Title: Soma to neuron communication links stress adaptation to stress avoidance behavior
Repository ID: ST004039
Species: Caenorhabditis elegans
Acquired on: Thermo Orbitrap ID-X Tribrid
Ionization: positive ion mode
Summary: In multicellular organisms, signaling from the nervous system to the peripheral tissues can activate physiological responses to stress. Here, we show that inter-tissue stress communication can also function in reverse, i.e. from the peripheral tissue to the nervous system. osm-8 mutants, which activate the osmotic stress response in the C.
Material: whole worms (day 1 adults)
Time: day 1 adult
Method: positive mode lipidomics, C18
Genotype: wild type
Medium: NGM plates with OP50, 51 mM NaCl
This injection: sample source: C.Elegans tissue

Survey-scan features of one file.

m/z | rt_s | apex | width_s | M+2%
750.5585 | 941 | 3.4e5 | 26 | -
334.2224 | 941 | 3.1e5 | 30 | -
665.5114 | 941 | 2.5e5 | 6 | -
446.2747 | 941 | 2.3e5 | 29 | -
709.5148 | 941 | 1.8e5 | 27 | -
700.5874 | 943 | 1.2e6 | 8 | 12
677.5113 | 943 | 1.1e6 | 8 | -
852.6471 | 943 | 7.2e5 | 8 | -
744.5898 | 943 | 3.5e5 | 6 | -
752.5558 | 944 | 1.1e6 | 8 | -
764.5821 | 944 | 8.4e5 | 6 | -
969.7114 | 944 | 3.4e5 | 9 | -
792.6125 | 944 | 2.7e5 | 6 | -
697.3651 | 944 | 2.1e5 | 6 | -
566.5505 | 944 | 1.6e5 | 6 | -
761.6526 | 946 | 1.5e6 | 8 | 13
817.6788 | 946 | 3.9e5 | 9 | -
494.4931 | 946 | 2.7e5 | 8 | -
778.5742 | 946 | 2.3e5 | 8 | -
831.6946 | 946 | 2.2e5 | 8 | -
598.5778 | 946 | 2.0e5 | 6 | -
805.6106 | 946 | 1.9e5 | 6 | -
808.5847 | 947 | 1.1e6 | 8 | -
596.5612 | 947 | 1.0e6 | 9 | -
578.5504 | 947 | 7.2e5 | 8 | -
720.5539 | 947 | 7.0e5 | 9 | -
686.5925 | 947 | 2.4e5 | 14 | -
1472.1377 | 947 | 2.4e5 | 11 | -
903.7264 | 947 | 2.1e5 | 15 | -
664.6023 | 947 | 1.9e5 | 6 | -
619.5455 | 947 | 1.7e5 | 6 | -
636.5711 | 947 | 1.6e5 | 6 | -
1492.1298 | 949 | 1.1e6 | 6 | 44
768.5510 | 949 | 5.2e5 | 9 | -
826.6313 | 949 | 5.0e5 | 9 | -
1446.1256 | 949 | 4.3e5 | 6 | 56
791.6276 | 949 | 3.3e5 | 8 | -
860.6842 | 949 | 2.3e5 | 17 | -
1488.1372 | 949 | 2.1e5 | 6 | -
780.5896 | 949 | 2.0e5 | 9 | -
1438.1209 | 949 | 1.9e5 | 6 | -
833.6740 | 949 | 1.7e5 | 8 | -
623.5242 | 949 | 1.5e5 | 6 | -
1463.1236 | 950 | 6.0e5 | 6 | -
834.6690 | 950 | 4.5e5 | 8 | -
786.6000 | 950 | 3.3e5 | 9 | -
1484.1415 | 950 | 1.9e5 | 12 | 53
544.4935 | 950 | 1.8e5 | 6 | -
1470.1258 | 952 | 3.9e5 | 6 | -
776.5562 | 952 | 3.5e5 | 8 | -
798.5988 | 952 | 2.6e5 | 11 | -
738.5404 | 952 | 2.5e5 | 9 | -
658.5617 | 952 | 2.4e5 | 11 | -
872.6846 | 953 | 1.6e6 | 8 | 18
791.6634 | 953 | 9.8e5 | 8 | 12
784.5847 | 953 | 8.3e5 | 9 | -
648.5562 | 953 | 5.0e5 | 18 | -
844.6895 | 953 | 3.5e5 | 9 | -
808.6190 | 953 | 2.3e5 | 8 | -
836.6133 | 955 | 8.1e5 | 9 | 18
1489.2037 | 955 | 4.4e5 | 8 | 54
768.5888 | 955 | 3.1e5 | 9 | -
628.5875 | 956 | 1.5e6 | 8 | 11
831.7061 | 956 | 1.3e6 | 6 | -
760.6212 | 956 | 7.5e5 | 8 | 14
774.6188 | 956 | 2.1e5 | 6 | -
406.3036 | 956 | 1.6e5 | 8 | -
852.6471 | 958 | 7.2e5 | 8 | -
610.5404 | 958 | 4.7e5 | 8 | -
773.7122 | 958 | 2.4e5 | 8 | -
811.6092 | 958 | 1.6e5 | 6 | -
766.5737 | 959 | 1.1e6 | 8 | -
714.6243 | 959 | 6.3e5 | 6 | -
664.5874 | 959 | 3.6e5 | 8 | -
641.5113 | 959 | 3.1e5 | 8 | -
379.2158 | 959 | 1.6e5 | 103 | -
796.5853 | 961 | 4.6e5 | 6 | -
670.6343 | 961 | 3.4e5 | 6 | -
414.2696 | 961 | 1.8e5 | 12 | -
511.5084 | 963 | 1.3e6 | 6 | -
835.6897 | 963 | 8.5e5 | 8 | 15
764.5814 | 963 | 5.3e5 | 8 | -
598.5405 | 963 | 4.9e5 | 8 | -
556.5663 | 963 | 4.0e5 | 6 | -
433.4767 | 963 | 3.0e5 | 6 | -
622.5768 | 963 | 2.3e5 | 8 | -
684.6135 | 964 | 3.4e5 | 6 | -
691.5844 | 966 | 1.5e6 | 8 | 11
712.6449 | 966 | 1.0e6 | 8 | -
756.7074 | 966 | 1.0e6 | 8 | 12
831.7030 | 966 | 1.0e6 | 8 | 20
497.5292 | 966 | 9.6e5 | 8 | -
808.6268 | 966 | 8.1e5 | 9 | 18
461.5080 | 966 | 4.8e5 | 6 | -
525.5604 | 966 | 4.6e5 | 6 | -
759.6371 | 966 | 4.3e5 | 8 | -
770.7230 | 966 | 3.1e5 | 8 | -
624.5927 | 966 | 2.8e5 | 8 | -
489.5391 | 966 | 2.3e5 | 6 | -
408.2227 | 966 | 1.8e5 | 53 | -
776.6160 | 967 | 1.5e6 | 8 | 14
825.6451 | 967 | 4.4e5 | 11 | -
1434.1240 | 969 | 2.5e5 | 6 | 51
1142.6453 | 969 | 2.1e5 | 9 | 85
714.5675 | 969 | 1.6e5 | 6 | -
738.5404 | 970 | 2.8e5 | 8 | -
812.6540 | 970 | 2.2e5 | 11 | -
778.5717 | 970 | 1.8e5 | 11 | -
610.5404 | 972 | 1.4e6 | 8 | -
686.5717 | 972 | 8.5e5 | 9 | -
615.4968 | 972 | 3.5e5 | 6 | -
638.5724 | 972 | 2.4e5 | 6 | -
325.2736 | 972 | 2.1e5 | 9 | -
388.2330 | 972 | 1.9e5 | 227 | -
741.5541 | 973 | 1.2e6 | 8 | -
840.6472 | 973 | 7.9e5 | 9 | 13
478.3890 | 973 | 5.0e5 | 24 | -
406.2435 | 973 | 5.0e5 | 35 | -
784.5849 | 973 | 4.6e5 | 8 | -
643.5296 | 973 | 4.5e5 | 6 | -
341.3047 | 973 | 4.1e5 | 6 | -
681.4846 | 973 | 4.1e5 | 8 | -
743.5527 | 973 | 3.8e5 | 6 | -
701.5825 | 973 | 3.3e5 | 6 | -
348.2380 | 973 | 2.4e5 | 35 | -
344.2067 | 973 | 2.0e5 | 88 | -
450.2696 | 973 | 1.8e5 | 234 | -
753.5874 | 973 | 1.7e5 | 6 | -
420.2591 | 975 | 4.8e5 | 26 | -
408.2591 | 975 | 4.0e5 | 26 | -
462.3061 | 975 | 2.5e5 | 35 | -
794.5664 | 975 | 2.4e5 | 9 | -
764.5556 | 975 | 2.2e5 | 8 | -
959.7171 | 975 | 1.8e5 | 8 | -
422.2747 | 975 | 1.8e5 | 33 | -
760.5848 | 976 | 1.8e6 | 9 | -
672.6501 | 976 | 5.8e5 | 6 | -
507.5499 | 976 | 3.2e5 | 6 | -
655.6235 | 976 | 2.7e5 | 11 | -
700.6814 | 976 | 2.4e5 | 6 | -
526.5639 | 976 | 2.0e5 | 9 | -
676.5297 | 976 | 1.8e5 | 6 | -
951.7005 | 976 | 1.7e5 | 6 | -
294.1911 | 976 | 1.6e5 | 24 | -
818.6711 | 978 | 1.1e6 | 6 | -
704.5590 | 978 | 8.6e5 | 8 | -
800.6527 | 978 | 5.9e5 | 8 | -
967.7749 | 978 | 2.3e5 | 6 | -
770.6059 | 978 | 1.8e5 | 8 | -
633.6158 | 979 | 7.1e5 | 6 | -
790.6317 | 979 | 6.0e5 | 8 | -
768.5909 | 979 | 3.3e5 | 11 | -
857.6711 | 979 | 2.4e5 | 9 | -
299.2579 | 979 | 2.2e5 | 8 | -
575.5032 | 979 | 1.9e5 | 9 | -
758.6060 | 979 | 1.7e5 | 9 | -
662.5721 | 981 | 1.6e6 | 8 | 10
724.4887 | 981 | 1.2e6 | 8 | -
1488.1733 | 981 | 9.1e5 | 8 | -
766.5719 | 981 | 7.3e5 | 9 | -
844.6435 | 981 | 4.2e5 | 9 | -
604.5783 | 981 | 3.2e5 | 6 | -
852.6483 | 981 | 3.1e5 | 6 | -
850.6294 | 981 | 2.6e5 | 11 | -
690.6036 | 981 | 2.5e5 | 8 | -
588.5578 | 981 | 2.5e5 | 6 | -
886.7007 | 981 | 2.4e5 | 8 | -
831.6939 | 981 | 2.3e5 | 8 | -
667.5277 | 981 | 2.1e5 | 9 | -
702.6026 | 981 | 1.7e5 | 15 | -
674.5717 | 982 | 1.0e6 | 8 | -
1462.1575 | 982 | 7.8e5 | 8 | -
810.6006 | 982 | 5.6e5 | 8 | -
860.6848 | 982 | 4.9e5 | 8 | -
832.6908 | 982 | 3.8e5 | 8 | -
824.6123 | 984 | 4.6e5 | 12 | -
1436.1414 | 984 | 4.2e5 | 9 | -
796.6189 | 984 | 4.1e5 | 9 | -
761.6161 | 984 | 3.4e5 | 8 | -
740.5822 | 985 | 1.5e6 | 6 | -
787.6684 | 985 | 1.4e6 | 8 | 15
768.6132 | 985 | 7.6e5 | 6 | -
740.5565 | 985 | 5.6e5 | 8 | -
745.5380 | 985 | 2.4e5 | 6 | -
652.5876 | 987 | 1.6e5 | 5 | -
918.6812 | 987 | 1.5e5 | 8 | -
786.6004 | 988 | 2.4e5 | 11 | -
648.5563 | 988 | 1.6e5 | 9 | -
822.6004 | 990 | 1.5e6 | 6 | -
784.7022 | 990 | 1.2e6 | 6 | -
770.6520 | 990 | 5.3e5 | 8 | -
778.5714 | 990 | 1.8e5 | 6 | -
683.5819 | 991 | 1.5e6 | 6 | -
726.6240 | 991 | 1.3e6 | 6 | -
511.5083 | 991 | 1.3e6 | 6 | -
580.5662 | 991 | 6.3e5 | 8 | -
1486.1570 | 991 | 3.6e5 | 5 | -
890.6497 | 991 | 2.3e5 | 9 | -
341.1958 | 991 | 2.1e5 | 38 | -
433.4766 | 991 | 2.1e5 | 6 | -
562.5554 | 991 | 1.6e5 | 8 | -
1413.1488 | 993 | 7.3e5 | 6 | -
840.6466 | 993 | 6.8e5 | 6 | -
730.5308 | 993 | 6.4e5 | 8 | -
858.7026 | 993 | 6.3e5 | 6 | -
702.5670 | 993 | 6.3e5 | 6 | 57
1490.1506 | 993 | 6.1e5 | 8 | 37
1474.1567 | 993 | 5.8e5 | 8 | 47
664.5510 | 993 | 3.0e5 | 8 | -
612.5939 | 993 | 2.9e5 | 11 | -
613.5974 | 993 | 2.3e5 | 9 | -
316.1754 | 993 | 1.8e5 | 108 | -
790.6318 | 994 | 1.3e6 | 8 | 11
1340.1441 | 994 | 9.5e5 | 6 | 44
632.5589 | 994 | 6.7e5 | 8 | -
831.6942 | 994 | 6.5e5 | 9 | -
668.6302 | 994 | 5.0e5 | 6 | -
655.6346 | 994 | 4.4e5 | 8 | -
1482.1237 | 994 | 2.6e5 | 9 | 50
462.2973 | 994 | 2.3e5 | 6 | -
788.6287 | 994 | 2.0e5 | 8 | -
697.6812 | 994 | 1.9e5 | 6 | -
269.1748 | 994 | 1.5e5 | 152 | -
542.5142 | 996 | 1.8e6 | 8 | -
770.6061 | 996 | 9.0e5 | 6 | 17
768.5897 | 996 | 8.7e5 | 8 | -
798.6004 | 996 | 8.6e5 | 9 | -
846.6591 | 996 | 2.2e5 | 11 | -
257.1384 | 996 | 1.8e5 | 110 | -
570.5456 | 997 | 1.5e6 | 6 | -
547.4697 | 997 | 5.6e5 | 6 | -
583.5406 | 997 | 5.4e5 | 6 | -
652.5880 | 997 | 3.8e5 | 9 | -
339.2891 | 997 | 2.3e5 | 11 | -
598.5406 | 997 | 1.8e5 | 8 | -
325.2735 | 997 | 1.8e5 | 9 | -
626.5361 | 997 | 1.5e5 | 6 | -
629.5120 | 999 | 5.5e5 | 11 | -
1372.1702 | 999 | 3.1e5 | 6 | -
805.6793 | 999 | 2.6e5 | 6 | -
764.5736 | 999 | 2.1e5 | 12 | -
674.5717 | 1000 | 8.5e5 | 8 | -
664.5851 | 1000 | 8.2e5 | 8 | -
413.2661 | 1000 | 6.4e5 | 11 | -
687.6609 | 1000 | 5.1e5 | 8 | -
866.6628 | 1000 | 4.2e5 | 8 | -
750.5582 | 1000 | 4.1e5 | 11 | -
786.6005 | 1002 | 1.1e6 | 8 | -
565.5666 | 1002 | 9.7e5 | 8 | -
809.6504 | 1002 | 6.4e5 | 8 | -
610.6244 | 1002 | 5.9e5 | 6 | -
810.6010 | 1002 | 2.8e5 | 6 | -
833.6919 | 1002 | 2.0e5 | 8 | -
820.6931 | 1004 | 1.4e6 | 15 | 7
766.5978 | 1004 | 9.5e5 | 6 | -
776.5797 | 1004 | 7.8e5 | 11 | -
842.6625 | 1004 | 6.0e5 | 9 | 21
804.6113 | 1004 | 5.2e5 | 8 | -
1024.7326 | 1004 | 5.0e5 | 6 | 44
794.6290 | 1004 | 4.5e5 | 6 | -
623.6199 | 1004 | 2.6e5 | 6 | -
782.6064 | 1004 | 2.3e5 | 8 | -
589.5186 | 1004 | 2.3e5 | 9 | -
434.2384 | 1004 | 1.6e5 | 164 | -
540.5350 | 1005 | 9.4e5 | 8 | -
849.7053 | 1005 | 8.5e5 | 8 | -
817.6072 | 1005 | 2.6e5 | 9 | -
782.5673 | 1005 | 1.8e5 | 6 | -
1492.1670 | 1007 | 9.1e5 | 8 | 45
1488.1715 | 1007 | 7.7e5 | 8 | 50
706.5744 | 1007 | 6.0e5 | 8 | -
782.6493 | 1007 | 5.1e5 | 8 | -
845.7184 | 1007 | 2.7e5 | 8 | -
822.6422 | 1007 | 2.2e5 | 6 | -
754.5717 | 1008 | 1.3e6 | 12 | -
833.7104 | 1008 | 4.0e5 | 9 | -
878.6633 | 1008 | 3.3e5 | 6 | -
786.6357 | 1008 | 2.8e5 | 8 | -
777.6482 | 1008 | 2.7e5 | 6 | -
662.5714 | 1008 | 2.6e5 | 8 | -
762.6366 | 1008 | 2.4e5 | 5 | -
548.5037 | 1010 | 4.9e5 | 8 | -
875.7320 | 1010 | 2.0e5 | 8 | -
848.6842 | 1010 | 1.6e5 | 6 | -
839.6605 | 1011 | 9.4e5 | 11 | 19
874.7003 | 1011 | 3.8e5 | 9 | -
716.5821 | 1011 | 2.6e5 | 12 | -
1486.1547 | 1011 | 2.1e5 | 8 | -
869.6766 | 1011 | 1.6e5 | 11 | -
798.6009 | 1013 | 4.1e5 | 8 | -
674.5718 | 1014 | 1.2e6 | 6 | -
449.3376 | 1014 | 1.9e5 | 11 | -
703.6068 | 1014 | 1.5e5 | 6 | -
745.6215 | 1016 | 6.5e5 | 8 | -
854.6652 | 1016 | 6.0e5 | 11 | 22
748.5851 | 1016 | 4.8e5 | 6 | -
678.5666 | 1016 | 3.9e5 | 9 | -
884.6736 | 1016 | 3.8e5 | 8 | -
877.7449 | 1016 | 2.8e5 | 6 | -
784.6216 | 1016 | 2.7e5 | 6 | -
706.5982 | 1016 | 2.4e5 | 8 | -
650.5718 | 1017 | 1.7e6 | 6 | 10
678.6033 | 1017 | 3.6e5 | 6 | -
655.5272 | 1017 | 3.2e5 | 6 | -
824.6161 | 1019 | 6.3e5 | 8 | -
866.6629 | 1019 | 2.8e5 | 8 | -
740.5562 | 1019 | 1.8e5 | 8 | -
1131.9715 | 1020 | 7.1e5 | 6 | -
780.5877 | 1020 | 4.7e5 | 8 | -
577.4801 | 1020 | 3.8e5 | 6 | -
339.2890 | 1020 | 3.6e5 | 9 | -
1155.0475 | 1020 | 3.5e5 | 6 | -
659.4835 | 1020 | 2.2e5 | 6 | -
845.7104 | 1020 | 1.8e5 | 6 | -
664.5878 | 1020 | 1.8e5 | 6 | -
621.5451 | 1020 | 1.6e5 | 6 | -
612.5561 | 1022 | 1.0e6 | 8 | -
643.5271 | 1022 | 9.6e5 | 9 | 7
666.6032 | 1022 | 7.4e5 | 9 | -
742.5979 | 1022 | 4.5e5 | 8 | -
523.5448 | 1022 | 3.1e5 | 6 | -
505.5343 | 1022 | 2.8e5 | 6 | -
360.2017 | 1022 | 1.7e5 | 211 | -
728.5823 | 1023 | 1.6e6 | 6 | -
746.6084 | 1023 | 6.6e5 | 6 | -
788.6529 | 1023 | 6.0e5 | 9 | -
756.6132 | 1023 | 5.8e5 | 6 | -
775.6321 | 1023 | 5.7e5 | 8 | -
617.5115 | 1023 | 3.7e5 | 11 | -
450.4305 | 1023 | 3.3e5 | 6 | -
800.6166 | 1023 | 3.2e5 | 9 | -
582.5818 | 1023 | 2.5e5 | 6 | -
294.1911 | 1023 | 1.7e5 | 151 | -
656.6188 | 1025 | 3.8e5 | 6 | -
640.5518 | 1025 | 1.9e5 | 9 | -
662.5719 | 1026 | 1.2e6 | 6 | -
626.5144 | 1026 | 3.9e5 | 6 | -
654.5456 | 1026 | 3.6e5 | 6 | -
770.6060 | 1026 | 3.2e5 | 8 | -
603.5340 | 1026 | 2.7e5 | 12 | -
367.3360 | 1026 | 2.4e5 | 6 | -
796.5824 | 1028 | 3.2e5 | 6 | -
886.6892 | 1028 | 2.2e5 | 11 | -
748.5847 | 1028 | 2.1e5 | 6 | -
650.6085 | 1028 | 1.7e5 | 6 | -
828.6495 | 1028 | 1.7e5 | 14 | -
766.5715 | 1029 | 6.2e5 | 9 | -
652.5514 | 1029 | 3.5e5 | 6 | -
576.5712 | 1031 | 1.7e6 | 6 | -
842.6628 | 1031 | 1.5e6 | 8 | 22
789.6840 | 1031 | 9.5e5 | 8 | -
652.6356 | 1031 | 5.6e5 | 6 | -
616.5642 | 1031 | 4.6e5 | 6 | -
812.6161 | 1031 | 4.5e5 | 8 | -
1488.1734 | 1031 | 4.1e5 | 6 | 49
681.6862 | 1031 | 3.5e5 | 6 | -
639.6397 | 1031 | 2.2e5 | 6 | -
845.7096 | 1031 | 1.6e5 | 6 | -
711.6970 | 1032 | 1.5e6 | 8 | 13
1368.1755 | 1032 | 1.1e6 | 6 | 46
804.6475 | 1032 | 8.7e5 | 8 | 14
725.7125 | 1032 | 7.3e5 | 8 | -
627.6123 | 1032 | 5.5e5 | 6 | -
1218.1675 | 1032 | 4.6e5 | 6 | -
697.6823 | 1032 | 2.4e5 | 6 | -
695.6650 | 1032 | 2.3e5 | 6 | -
1398.1856 | 1032 | 2.2e5 | 6 | -
1270.1600 | 1034 | 9.8e5 | 8 | 48
686.5926 | 1034 | 6.9e5 | 12 | -
783.6819 | 1034 | 5.1e5 | 6 | -
624.6259 | 1034 | 4.8e5 | 8 | -
664.5874 | 1034 | 4.7e5 | 9 | -
714.6238 | 1034 | 3.5e5 | 9 | -
651.5559 | 1034 | 3.1e5 | 9 | -
624.5652 | 1034 | 2.9e5 | 5 | -
812.7335 | 1034 | 2.7e5 | 6 | -
436.2540 | 1034 | 2.6e5 | 272 | -
768.6704 | 1034 | 2.5e5 | 6 | -
676.5871 | 1036 | 5.5e5 | 8 | -
819.6949 | 1036 | 3.6e5 | 8 | -
669.5664 | 1036 | 2.9e5 | 8 | -
691.5483 | 1036 | 1.9e5 | 9 | -
726.6970 | 1037 | 2.9e5 | 6 | -
698.6654 | 1039 | 6.6e5 | 6 | -
823.6659 | 1039 | 4.1e5 | 8 | -
846.7017 | 1039 | 3.4e5 | 6 | -
666.5667 | 1039 | 3.2e5 | 9 | -
701.6779 | 1039 | 1.5e5 | 9 | -
784.7389 | 1040 | 1.3e6 | 6 | 16
719.6160 | 1040 | 1.3e6 | 6 | -
753.6711 | 1040 | 7.9e5 | 8 | -
782.7231 | 1040 | 5.7e5 | 6 | -
525.5606 | 1040 | 4.0e5 | 5 | -
798.7544 | 1040 | 3.6e5 | 14 | -
770.7231 | 1040 | 2.6e5 | 5 | -
553.5920 | 1040 | 2.1e5 | 6 | -
650.6084 | 1040 | 2.0e5 | 6 | -
756.7080 | 1040 | 1.8e5 | 15 | -
794.6079 | 1042 | 9.0e5 | 6 | -
770.6055 | 1042 | 5.9e5 | 8 | -
